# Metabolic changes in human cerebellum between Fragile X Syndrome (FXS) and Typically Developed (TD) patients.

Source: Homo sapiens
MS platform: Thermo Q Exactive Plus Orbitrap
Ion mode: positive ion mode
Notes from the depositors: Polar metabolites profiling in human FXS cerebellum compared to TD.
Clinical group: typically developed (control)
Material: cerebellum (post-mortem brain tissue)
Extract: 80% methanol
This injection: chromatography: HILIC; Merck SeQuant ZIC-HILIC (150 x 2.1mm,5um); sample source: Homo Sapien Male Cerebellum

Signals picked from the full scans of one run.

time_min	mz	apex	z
10.02	88.076	4.7e6	-
10.02	130.159	8.0e5	-
10.02	205.082	3.7e5	-
10.05	113.108	2.0e6	-
10.05	156.991	1.3e6	-
10.07	88.076	4.7e6	-
10.19	113.108	1.9e6	-
10.22	175.144	2.3e6	-
10.34	175.144	3.9e6	1
10.44	305.098	6.7e6	1
10.44	350.156	5.4e6	1
10.44	88.076	4.8e6	-
10.44	148.060	2.2e6	1
10.44	327.080	1.5e6	1
10.44	343.054	1.1e6	1
10.44	631.171	4.8e5	1
10.49	74.097	7.5e6	-
10.51	113.108	2.0e6	-
10.54	203.150	1.2e7	1
10.54	74.097	7.6e6	-
10.58	156.991	1.4e6	-
10.66	261.037	1.6e6	1
10.73	100.113	6.0e5	-
10.85	74.097	7.5e6	-
10.95	277.103	1.2e6	1
10.97	263.087	9.5e5	1
11.02	132.077	7.8e5	-
11.10	113.108	1.9e6	-
11.15	74.097	7.4e6	-
11.17	88.076	4.8e6	-
11.19	74.097	7.1e6	-
11.27	189.160	1.6e6	1
11.29	113.108	2.0e6	-
11.37	113.108	1.9e6	-
11.44	122.081	3.5e6	-
11.49	156.991	1.7e6	-
11.49	116.071	5.8e5	1
11.51	133.097	6.4e5	1
11.63	189.135	6.8e5	1
11.66	74.097	8.0e6	-
11.73	74.097	7.6e6	-
11.73	130.159	7.5e5	-
11.75	161.129	1.3e6	1
11.78	156.991	1.7e6	-
11.80	113.108	1.8e6	-
12.12	113.108	1.8e6	-
12.21	74.097	7.8e6	-
12.21	744.589	3.6e5	-
12.24	744.680	4.2e5	-
12.31	137.071	1.1e6	1
12.31	84.081	4.2e5	-
12.33	113.108	1.9e6	-
12.33	123.056	5.1e5	-
12.38	130.159	7.5e5	-
12.41	84.081	2.8e6	-
12.45	232.165	5.0e5	1
12.50	147.113	3.0e7	1
12.50	130.086	1.3e7	1
12.50	84.081	3.7e6	1
12.50	358.200	2.2e6	1
12.50	148.116	2.0e6	1
12.50	191.103	1.7e6	1
12.50	129.102	8.8e5	1
12.50	169.095	8.8e5	-
12.50	191.077	4.9e5	-
12.53	74.097	7.7e6	-
12.53	113.108	1.9e6	-
12.53	246.181	6.4e5	1
12.58	234.077	6.5e5	1
12.60	250.051	1.6e6	-
12.65	175.119	1.3e6	-
12.77	175.119	2.1e7	-
12.84	74.097	8.1e6	-
12.84	322.077	7.2e5	1
12.89	74.097	8.3e6	-
12.91	113.108	1.8e6	-
12.94	175.119	6.1e7	1
12.94	130.098	4.0e5	-
12.94	158.093	3.9e5	-
12.94	116.071	3.8e5	-
12.99	386.207	1.2e6	1
12.99	176.116	9.2e5	-
12.99	349.231	5.9e5	1
12.99	175.113	4.4e5	-
12.99	371.212	3.9e5	-
13.01	113.108	1.9e6	-
13.01	219.109	1.4e6	1
13.01	197.101	1.2e6	1
13.01	213.075	4.1e5	-
13.01	175.111	4.0e5	-
13.01	705.306	3.9e5	-
13.03	74.097	8.4e6	-
13.06	705.139	5.6e5	-
13.28	88.076	5.2e6	-
13.28	100.113	5.9e5	-
13.35	74.097	8.6e6	-
13.35	156.991	1.9e6	-
13.35	100.112	5.6e5	-
13.37	88.076	5.2e6	-
13.52	88.076	4.9e6	-
